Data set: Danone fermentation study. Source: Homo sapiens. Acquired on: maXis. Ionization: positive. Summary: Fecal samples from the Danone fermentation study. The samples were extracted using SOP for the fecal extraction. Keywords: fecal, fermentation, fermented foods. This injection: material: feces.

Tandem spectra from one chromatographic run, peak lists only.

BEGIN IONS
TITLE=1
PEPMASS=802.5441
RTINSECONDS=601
87.046 8
101.070 12
226.952 30
294.942 6
362.927 7
430.916 26
662.604 6
663.609 14
667.127 8
667.457 8
783.553 16
783.869 25
784.213 14
784.545 9
798.488 7
799.538 10
799.609 24
800.500 9
800.553 15
800.608 20
801.028 6
802.542 100
END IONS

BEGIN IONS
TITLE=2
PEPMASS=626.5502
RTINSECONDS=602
87.982 3
90.974 4
121.097 5
158.965 3
226.951 9
229.757 4
252.872 4
287.004 3
311.300 4
340.359 4
362.927 3
365.141 5
386.378 31
387.381 5
498.914 3
582.565 4
609.528 9
623.556 37
623.907 4
624.551 9
624.632 10
626.554 100
END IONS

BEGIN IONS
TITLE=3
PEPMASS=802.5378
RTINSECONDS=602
101.071 14
150.131 6
187.035 11
226.926 8
226.954 30
362.935 10
430.911 12
489.316 6
498.896 12
662.608 7
668.471 6
748.829 6
782.793 6
783.518 9
783.863 12
784.551 8
799.592 13
799.627 14
800.025 7
800.581 7
800.886 8
802.544 100
END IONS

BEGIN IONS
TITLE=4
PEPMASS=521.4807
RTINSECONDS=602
80.948 5
101.071 3
114.066 3
216.926 6
226.954 9
268.274 4
360.662 3
367.316 4
368.321 3
386.979 4
456.963 3
473.303 3
474.284 3
477.740 3
501.327 3
516.333 4
518.367 4
519.258 3
519.347 8
519.490 3
519.535 7
521.486 100
END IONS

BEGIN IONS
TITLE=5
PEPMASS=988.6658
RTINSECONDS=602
87.046 2
175.132 2
226.954 3
430.922 2
447.301 1
622.418 1
795.534 2
853.588 2
902.113 1
965.659 5
966.155 8
966.688 2
967.677 2
982.161 1
982.299 2
982.888 2
984.676 2
985.744 4
986.176 6
986.688 7
986.996 1
988.662 100
END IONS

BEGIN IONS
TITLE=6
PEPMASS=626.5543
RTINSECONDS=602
158.967 4
226.953 13
229.141 4
311.294 5
319.194 6
341.368 6
362.925 5
369.242 4
386.380 54
387.386 16
582.308 4
582.560 11
583.241 5
583.424 4
603.413 6
609.753 4
622.536 4
623.508 12
623.552 38
624.556 19
624.625 11
626.552 100
END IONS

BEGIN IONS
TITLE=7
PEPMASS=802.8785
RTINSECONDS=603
87.045 11
101.069 11
158.963 21
226.948 48
430.913 15
639.552 10
664.647 14
736.639 8
783.203 12
783.556 15
783.883 30
784.206 10
784.238 12
784.547 11
787.548 12
799.614 21
800.139 10
800.575 19
800.618 11
800.880 11
801.220 9
802.886 100
END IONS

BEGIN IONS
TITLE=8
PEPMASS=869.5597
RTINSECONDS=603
226.952 20
362.925 9
430.919 9
443.335 13
459.210 10
460.221 12
505.223 9
533.256 47
566.886 15
592.264 18
593.278 61
594.282 21
667.804 9
821.904 8
865.604 8
865.651 10
865.698 9
866.688 14
867.569 13
867.636 16
867.698 21
869.561 100
END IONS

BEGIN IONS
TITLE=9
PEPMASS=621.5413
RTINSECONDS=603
90.981 1
209.116 8
210.118 1
216.930 1
225.122 1
340.356 1
386.378 4
420.886 2
488.869 1
582.570 1
618.423 2
618.468 1
618.536 3
618.583 4
618.731 1
618.754 2
619.011 1
619.366 13
619.429 4
619.505 18
619.576 4
621.542 100
END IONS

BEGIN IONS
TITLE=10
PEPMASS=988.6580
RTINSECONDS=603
87.044 5
157.107 2
215.167 2
226.954 5
331.211 2
445.262 2
447.282 3
679.452 2
936.620 2
937.139 3
960.150 2
965.651 9
966.161 8
966.667 8
967.160 3
969.670 2
984.715 3
984.766 2
985.742 4
986.178 5
986.681 7
988.661 100
END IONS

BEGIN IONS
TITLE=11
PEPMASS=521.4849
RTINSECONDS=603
90.978 2
158.966 5
216.924 6
218.914 4
226.953 6
233.204 2
250.949 2
270.318 6
298.345 2
317.830 2
337.101 2
367.288 4
368.927 2
449.408 2
454.840 3
464.403 3
471.936 2
479.413 2
504.446 2
507.491 2
519.524 4
521.485 100
END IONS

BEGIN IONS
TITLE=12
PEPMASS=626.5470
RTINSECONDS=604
90.976 6
147.999 6
158.965 7
216.918 6
311.292 9
312.298 5
360.978 5
386.375 48
387.378 13
473.833 5
511.131 5
567.459 5
582.558 22
583.565 9
603.766 6
607.552 5
622.562 10
623.552 28
623.752 6
624.527 13
624.609 6
626.549 100
END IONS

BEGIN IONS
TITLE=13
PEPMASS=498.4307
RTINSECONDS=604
90.976 20
158.963 37
159.109 4
204.102 4
226.950 100
227.954 5
232.131 19
233.144 14
294.945 6
300.299 4
362.928 17
412.704 4
430.923 4
481.438 6
495.310 9
495.350 4
495.558 10
495.795 8
496.328 5
496.558 6
496.820 5
498.430 73
END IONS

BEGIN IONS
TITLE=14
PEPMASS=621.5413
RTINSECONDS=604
109.100 1
200.954 1
209.114 9
226.956 2
337.105 2
340.353 1
386.377 1
532.445 1
573.356 2
587.841 1
603.531 1
617.549 1
617.917 1
618.375 1
618.525 2
618.583 3
619.167 1
619.368 11
619.443 5
619.506 26
621.542 100
END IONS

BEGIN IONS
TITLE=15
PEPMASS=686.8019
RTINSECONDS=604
226.949 6
333.205 6
362.919 5
618.575 9
666.274 5
666.786 7
667.105 10
667.367 5
667.455 100
667.789 94
668.126 53
668.460 16
668.802 5
669.135 8
680.265 5
683.433 9
683.556 7
684.465 6
684.520 6
684.579 9
684.965 7
686.801 76
END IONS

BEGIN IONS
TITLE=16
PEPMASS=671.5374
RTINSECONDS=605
667.459 8
667.791 100
668.124 83
668.461 51
668.794 17
669.130 3
669.427 6
669.932 4
671.536 9
END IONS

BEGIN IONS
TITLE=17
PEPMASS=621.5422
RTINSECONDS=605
209.114 8
210.123 1
216.928 1
226.950 2
317.853 1
340.352 1
386.385 2
573.363 2
617.910 1
618.413 1
618.574 2
618.742 1
619.076 1
619.365 13
619.449 5
619.508 29
621.542 100
END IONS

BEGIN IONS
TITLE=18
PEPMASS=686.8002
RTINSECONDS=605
305.869 6
313.194 7
518.974 5
561.357 5
564.884 6
603.546 6
618.579 18
620.592 7
667.160 6
667.370 7
667.456 95
667.789 63
668.124 28
668.455 28
668.792 10
681.688 6
683.451 12
683.554 8
684.572 6
684.615 6
686.802 100
END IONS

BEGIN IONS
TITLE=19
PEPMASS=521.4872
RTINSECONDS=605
80.949 2
86.061 2
136.115 2
158.962 2
174.124 2
184.893 2
187.124 2
226.960 3
262.069 2
278.172 3
367.310 4
368.309 2
434.986 2
455.332 2
463.404 3
464.409 2
489.865 2
504.453 2
518.595 2
519.330 2
519.429 2
521.484 100
END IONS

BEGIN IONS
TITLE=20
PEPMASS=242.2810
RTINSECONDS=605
85.102 4
86.110 4
103.027 2
107.969 5
125.091 3
163.144 3
167.131 3
172.111 2
172.975 2
175.031 2
177.010 2
240.732 4
242.284 100
END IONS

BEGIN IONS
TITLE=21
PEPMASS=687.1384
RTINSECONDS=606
155.896 3
325.223 3
467.312 3
618.552 2
667.108 3
667.233 4
667.456 33
667.705 2
667.792 34
668.122 22
668.452 5
668.796 3
683.563 3
684.461 3
684.576 4
684.962 3
685.440 61
685.522 7
685.565 6
685.602 4
687.139 100
END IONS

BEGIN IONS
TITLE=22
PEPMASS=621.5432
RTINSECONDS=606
158.965 1
190.136 1
209.115 16
210.120 3
211.152 1
252.882 1
336.926 1
386.382 1
394.997 1
397.084 2
420.880 1
485.229 1
571.438 1
573.366 2
618.432 1
618.567 2
619.154 1
619.367 12
619.440 4
619.511 25
619.985 1
621.545 100
END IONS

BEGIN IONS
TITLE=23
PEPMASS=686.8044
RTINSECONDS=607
99.082 3
150.125 2
226.951 2
447.295 2
611.411 2
650.219 2
666.776 2
667.458 16
667.790 21
668.121 10
668.455 7
668.809 3
683.440 3
683.569 7
683.932 3
684.446 4
684.567 4
684.818 4
685.163 2
686.801 100
END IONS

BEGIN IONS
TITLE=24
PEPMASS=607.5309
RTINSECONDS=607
145.970 3
226.962 4
255.228 2
256.234 2
283.264 5
287.159 3
309.274 5
338.109 5
457.264 3
518.837 3
590.599 5
591.589 3
602.278 3
603.553 3
604.072 3
604.123 4
604.415 11
604.473 5
604.729 4
605.444 5
605.510 4
607.531 100
END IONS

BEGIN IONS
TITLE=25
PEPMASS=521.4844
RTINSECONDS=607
155.113 2
177.137 2
216.930 2
241.116 2
245.203 2
286.902 2
352.899 2
367.313 7
368.323 2
390.813 2
414.888 2
464.470 2
465.964 2
517.524 2
518.345 2
518.431 2
518.527 2
518.847 3
519.264 2
519.399 2
519.464 4
521.485 100
END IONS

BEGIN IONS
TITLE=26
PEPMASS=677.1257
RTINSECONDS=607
158.963 9
226.952 10
243.153 7
270.977 7
279.719 7
337.106 51
338.116 8
353.987 11
365.132 100
365.176 8
366.140 9
367.151 8
417.238 7
496.333 8
631.401 14
632.406 8
664.397 9
675.430 12
675.472 9
675.537 14
675.580 13
677.123 87
END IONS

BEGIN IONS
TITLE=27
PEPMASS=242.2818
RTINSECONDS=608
85.099 14
86.106 4
136.069 4
153.164 3
172.110 5
173.076 3
175.032 3
184.886 4
199.114 5
242.284 100
END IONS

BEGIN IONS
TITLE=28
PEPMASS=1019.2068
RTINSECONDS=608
87.046 6
158.966 6
215.003 4
226.950 25
337.107 5
362.932 4
430.916 9
503.320 4
563.392 3
988.655 7
989.160 7
989.667 13
990.170 8
1014.761 4
1015.496 3
1015.694 7
1015.757 6
1016.730 5
1017.239 3
1017.553 6
1017.687 44
1019.205 100
END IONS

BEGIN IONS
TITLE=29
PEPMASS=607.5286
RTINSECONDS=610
87.043 2
167.012 1
200.957 2
224.232 1
226.949 2
236.239 4
237.237 1
269.276 1
337.100 3
428.269 1
469.935 2
472.907 2
532.436 1
590.582 4
591.715 1
604.081 2
604.410 4
605.374 3
605.415 5
605.474 1
605.507 1
607.531 100
END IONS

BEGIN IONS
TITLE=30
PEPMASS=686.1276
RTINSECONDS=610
157.123 6
226.952 7
247.835 15
447.294 8
633.382 7
662.444 8
667.458 8
667.782 13
668.126 10
670.790 6
671.112 6
681.225 7
683.569 6
684.463 17
686.128 100
END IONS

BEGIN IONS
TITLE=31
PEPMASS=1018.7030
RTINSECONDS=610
158.963 2
226.927 2
226.951 7
362.926 2
524.356 2
679.473 2
966.663 3
980.651 2
988.675 3
989.653 3
990.200 2
994.684 4
995.199 6
1014.739 2
1014.772 2
1015.163 3
1015.704 5
1015.791 3
1016.031 3
1016.231 4
1016.749 5
1018.707 100
END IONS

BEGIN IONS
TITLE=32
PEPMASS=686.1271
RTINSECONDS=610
158.964 6
226.952 4
302.209 4
409.259 3
505.334 4
621.422 4
666.458 4
667.467 6
667.797 9
671.128 5
683.435 7
684.459 5
684.509 4
686.128 100
END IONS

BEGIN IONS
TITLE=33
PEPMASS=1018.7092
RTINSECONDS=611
226.951 7
243.943 2
647.403 2
737.513 1
765.515 2
988.656 3
989.151 2
989.675 2
990.192 1
994.683 3
995.185 3
995.699 4
996.169 1
1011.125 1
1013.286 2
1015.214 3
1015.733 4
1016.041 2
1016.691 2
1016.781 2
1017.132 1
1018.705 100
END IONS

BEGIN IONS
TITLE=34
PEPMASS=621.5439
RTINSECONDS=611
158.963 1
209.098 2
209.116 2
217.078 1
218.926 1
226.954 2
227.111 1
269.245 1
326.879 1
434.316 1
573.375 1
618.463 1
618.566 1
618.625 1
618.747 2
618.869 1
619.109 1
619.294 2
619.372 13
619.445 3
619.517 9
621.546 100
END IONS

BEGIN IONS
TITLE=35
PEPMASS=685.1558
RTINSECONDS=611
81.033 77
226.950 93
267.182 69
313.203 64
438.286 84
496.326 72
603.419 66
621.422 82
676.646 61
682.593 65
683.452 90
683.551 100
END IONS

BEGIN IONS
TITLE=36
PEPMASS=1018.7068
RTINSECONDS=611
87.046 1
226.953 3
341.042 1
430.914 1
677.477 1
737.484 1
989.139 1
989.185 1
989.670 1
989.718 1
994.701 1
995.184 2
995.694 3
1011.540 1
1014.766 2
1015.215 1
1015.705 3
1015.783 3
1016.204 3
1016.730 4
1017.082 1
1018.705 100
END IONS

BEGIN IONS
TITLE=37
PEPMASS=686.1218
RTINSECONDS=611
81.033 4
87.046 4
117.094 4
371.250 4
389.253 6
447.292 3
621.420 3
661.473 3
667.451 6
668.460 3
671.115 3
679.462 3
680.454 3
684.463 3
686.124 100
END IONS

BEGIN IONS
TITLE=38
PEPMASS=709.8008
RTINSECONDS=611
226.944 8
336.913 7
365.137 34
366.138 19
459.322 23
641.359 5
685.227 5
686.123 31
686.466 20
686.805 82
687.141 100
687.468 66
687.719 6
687.807 33
688.150 9
705.811 6
706.476 11
706.619 6
707.404 6
707.464 6
707.547 18
707.599 15
END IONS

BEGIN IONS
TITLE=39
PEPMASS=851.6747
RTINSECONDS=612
90.979 8
150.127 24
226.951 15
243.944 8
247.131 14
248.132 13
261.145 20
263.161 26
565.423 10
565.454 9
781.593 12
782.588 11
803.553 8
805.522 8
806.551 8
848.090 8
848.692 12
849.393 10
849.602 12
849.665 23
850.080 30
851.679 100
END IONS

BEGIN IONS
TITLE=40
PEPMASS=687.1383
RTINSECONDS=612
87.044 1
117.092 1
247.834 1
267.179 1
389.250 1
447.294 1
525.851 1
563.378 1
667.450 1
679.468 1
679.807 1
680.145 1
683.549 1
684.470 1
684.813 1
684.955 1
685.439 11
687.138 100
END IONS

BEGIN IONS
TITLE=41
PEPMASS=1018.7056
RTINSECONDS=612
226.946 2
241.105 1
362.932 1
430.924 1
469.323 1
561.374 1
681.452 1
737.500 1
966.655 1
994.687 3
995.171 3
995.225 2
995.686 2
996.185 1
997.055 1
1014.745 2
1015.209 3
1015.721 2
1015.768 2
1016.221 3
1016.745 5
1018.700 100
END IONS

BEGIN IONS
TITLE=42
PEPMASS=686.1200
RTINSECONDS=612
81.031 5
186.127 4
247.831 5
286.862 8
331.212 4
371.244 4
389.261 4
438.296 4
554.377 3
622.424 3
667.456 5
671.461 4
683.453 5
684.349 3
684.470 7
686.126 100
END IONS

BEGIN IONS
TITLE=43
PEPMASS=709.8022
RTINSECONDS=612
200.953 5
226.950 10
337.104 5
365.138 38
367.219 4
453.294 4
459.316 17
667.778 6
685.875 6
686.138 13
686.457 10
686.804 100
687.136 99
687.476 59
687.808 29
687.891 4
688.142 10
706.145 10
706.462 11
707.485 13
707.556 9
707.602 11
END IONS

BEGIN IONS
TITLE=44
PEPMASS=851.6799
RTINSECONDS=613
150.126 16
226.948 11
247.132 11
262.156 9
263.162 34
264.171 10
565.420 15
567.424 7
583.477 6
716.560 8
781.587 15
802.551 8
803.538 7
805.529 10
814.533 9
849.401 6
849.493 7
849.555 12
849.591 16
849.659 33
850.078 12
851.678 100
END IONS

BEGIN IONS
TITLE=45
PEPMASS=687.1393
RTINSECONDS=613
186.122 1
233.176 1
267.177 1
409.268 1
447.295 1
505.335 1
525.349 1
563.385 1
679.466 1
683.963 1
684.448 1
684.797 1
684.963 1
685.150 1
685.440 16
687.139 100
END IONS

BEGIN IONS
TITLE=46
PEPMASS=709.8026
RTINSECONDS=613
200.953 7
365.136 20
366.128 4
459.326 11
686.124 21
686.433 5
686.805 76
687.138 100
687.475 50
687.817 17
688.015 4
688.139 11
688.487 5
695.489 4
706.144 4
706.483 5
706.505 5
706.595 4
707.157 4
707.456 5
707.500 5
707.629 5
END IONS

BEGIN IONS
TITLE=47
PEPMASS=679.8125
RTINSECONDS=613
81.031 18
117.090 11
226.951 16
247.833 8
267.184 15
305.875 9
337.103 51
338.106 11
365.137 100
366.134 17
380.261 12
438.291 11
438.796 12
447.299 11
467.311 18
676.475 9
676.789 41
677.124 31
677.410 76
677.456 47
677.560 13
677.797 18
END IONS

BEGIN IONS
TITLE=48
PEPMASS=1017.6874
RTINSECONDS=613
87.044 2
226.949 9
331.208 2
362.910 2
427.271 2
430.914 3
498.901 3
679.456 2
737.525 2
966.178 3
994.668 8
995.195 7
995.664 4
1013.783 2
1014.221 4
1014.735 2
1014.787 2
1015.194 5
1015.694 4
1015.737 3
1015.775 4
1017.688 100
END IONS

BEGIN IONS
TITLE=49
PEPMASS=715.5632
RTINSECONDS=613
226.940 4
226.955 8
306.208 4
337.103 4
362.925 4
401.265 10
459.326 62
460.328 19
461.332 8
583.468 4
650.465 4
686.804 4
712.162 5
712.476 7
712.598 8
712.645 4
713.454 7
713.502 7
713.572 22
713.690 7
713.980 4
715.565 100
END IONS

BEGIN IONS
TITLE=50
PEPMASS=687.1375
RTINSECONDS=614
685.437 74
687.138 100
END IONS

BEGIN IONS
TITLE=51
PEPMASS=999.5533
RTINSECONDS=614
337.104 100
338.108 22
685.437 16
686.439 7
END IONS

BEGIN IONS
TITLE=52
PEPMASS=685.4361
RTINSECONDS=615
684.464 1
685.165 1
685.271 1
685.436 100
685.819 1
END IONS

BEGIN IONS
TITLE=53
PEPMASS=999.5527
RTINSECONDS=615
337.104 100
338.108 15
685.436 17
686.439 7
END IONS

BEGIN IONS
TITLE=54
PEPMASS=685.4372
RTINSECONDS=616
685.437 100
END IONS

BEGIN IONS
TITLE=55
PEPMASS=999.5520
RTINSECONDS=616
337.105 100
338.108 16
685.437 18
686.438 7
END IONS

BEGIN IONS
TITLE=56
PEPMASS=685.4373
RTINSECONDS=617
685.289 1
685.438 100
END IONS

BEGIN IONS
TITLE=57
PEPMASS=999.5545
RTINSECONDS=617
337.106 100
338.108 16
339.111 4
685.436 18
686.442 7
END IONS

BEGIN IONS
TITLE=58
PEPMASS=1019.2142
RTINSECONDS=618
87.045 1
203.133 1
226.955 1
372.240 1
563.384 1
619.398 1
685.447 1
737.495 1
795.549 1
953.516 1
994.679 1
995.183 3
995.692 1
1015.729 1
1015.781 1
1016.057 1
1016.232 4
1016.630 1
1016.748 3
1017.328 1
1017.681 18
1019.214 100
END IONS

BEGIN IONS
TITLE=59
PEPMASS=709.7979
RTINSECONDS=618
226.958 4
365.135 29
366.135 5
495.274 4
663.463 4
686.121 8
686.438 8
686.671 4
686.810 98
687.138 100
687.406 10
687.474 63
687.553 4
687.807 29
688.148 7
688.484 7
705.809 4
706.155 16
706.484 24
706.829 5
707.495 11
707.587 7
END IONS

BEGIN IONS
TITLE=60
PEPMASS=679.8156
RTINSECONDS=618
117.094 19
247.828 15
248.161 15
267.182 30
305.872 17
337.106 31
338.109 24
365.138 100
366.139 17
380.246 20
409.263 15
438.287 18
447.297 20
467.308 21
495.268 19
496.332 21
551.330 22
552.342 17
607.397 15
663.459 39
664.460 18
677.414 56
END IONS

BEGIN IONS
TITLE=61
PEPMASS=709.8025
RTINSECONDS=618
365.139 20
366.138 6
686.136 6
686.456 7
686.804 92
687.052 4
687.139 100
687.472 58
687.812 31
688.145 16
688.480 5
705.805 4
706.151 15
706.484 16
706.819 12
707.163 3
707.482 6
707.566 4
END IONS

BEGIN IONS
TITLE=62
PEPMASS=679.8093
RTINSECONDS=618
117.092 27
157.109 23
228.823 15
248.162 21
267.178 17
306.207 16
337.104 68
365.136 100
366.136 23
371.244 28
380.252 28
389.260 16
438.288 42
447.296 22
495.267 16
496.327 16
505.330 17
551.339 17
583.389 16
607.392 21
663.457 47
677.407 66
END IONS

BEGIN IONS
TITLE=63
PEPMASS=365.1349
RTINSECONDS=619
90.977 13
129.986 1
148.124 1
158.964 7
159.968 1
164.846 1
226.952 9
227.960 1
243.100 2
276.162 1
296.996 1
308.784 1
345.153 1
358.069 1
359.169 1
362.236 1
363.174 1
363.212 1
363.247 1
365.135 100
END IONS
